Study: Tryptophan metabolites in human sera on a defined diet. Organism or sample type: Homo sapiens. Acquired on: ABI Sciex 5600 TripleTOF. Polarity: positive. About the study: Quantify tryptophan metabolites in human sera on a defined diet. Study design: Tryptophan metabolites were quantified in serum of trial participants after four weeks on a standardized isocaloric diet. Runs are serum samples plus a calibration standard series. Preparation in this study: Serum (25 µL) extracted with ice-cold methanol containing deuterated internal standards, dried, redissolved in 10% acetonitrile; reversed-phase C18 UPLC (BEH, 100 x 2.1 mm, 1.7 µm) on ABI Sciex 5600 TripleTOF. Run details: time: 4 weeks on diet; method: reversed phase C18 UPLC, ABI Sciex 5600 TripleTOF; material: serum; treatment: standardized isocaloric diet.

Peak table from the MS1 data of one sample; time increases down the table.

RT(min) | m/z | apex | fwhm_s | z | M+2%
10.50 | 309.201 | 1.4e2 | 32 | - | -
10.50 | 133.112 | 1.2e2 | 21 | - | -
10.50 | 234.005 | 1.1e2 | 16 | - | -
10.50 | 258.914 | 9.0e1 | 23 | - | -
10.50 | 110.017 | 7.7e1 | 28 | - | -
10.50 | 123.127 | 6.7e1 | 32 | - | -
10.54 | 122.106 | 6.1e2 | 80 | - | -
10.54 | 235.121 | 1.0e2 | 28 | - | -
10.54 | 103.964 | 8.8e1 | 51 | - | -
10.54 | 171.165 | 7.8e1 | 16 | - | -
10.54 | 149.145 | 6.7e1 | 18 | - | -
10.62 | 80.055 | 4.7e2 | 14 | - | -
10.62 | 265.208 | 1.2e2 | 21 | - | -
10.62 | 239.262 | 1.1e2 | 14 | - | -
10.62 | 70.996 | 9.8e1 | 32 | - | -
10.66 | 118.096 | 6.6e2 | 9 | - | -
10.66 | 136.074 | 5.3e2 | 9 | - | -
10.66 | 173.095 | 4.4e2 | 30 | - | -
10.66 | 337.200 | 4.0e2 | 21 | - | -
10.66 | 99.977 | 3.7e2 | 9 | - | -
10.66 | 108.089 | 3.6e2 | 14 | - | -
10.66 | 141.971 | 3.3e2 | 32 | - | -
10.66 | 149.107 | 3.2e2 | 12 | - | -
10.66 | 94.972 | 2.8e2 | 12 | - | -
10.66 | 413.314 | 2.8e2 | 16 | - | -
10.66 | 366.265 | 2.6e2 | 11 | - | -
10.66 | 153.141 | 2.2e2 | 25 | - | -
10.66 | 172.993 | 2.2e2 | 9 | - | -
10.66 | 104.017 | 2.0e2 | 34 | - | -
10.66 | 225.280 | 1.9e2 | 14 | - | -
10.66 | 249.137 | 1.7e2 | 39 | - | -
10.66 | 195.123 | 1.7e2 | 11 | - | -
10.66 | 129.080 | 1.6e2 | 53 | - | -
10.66 | 118.132 | 1.2e2 | 74 | - | -
10.66 | 85.947 | 1.0e2 | 53 | - | -
10.70 | 321.202 | 2.5e2 | 18 | - | -
10.70 | 338.236 | 2.0e2 | 25 | - | -
10.70 | 384.277 | 1.6e2 | 21 | - | -
10.70 | 427.280 | 1.3e2 | 23 | - | -
10.70 | 241.132 | 1.1e2 | 18 | - | -
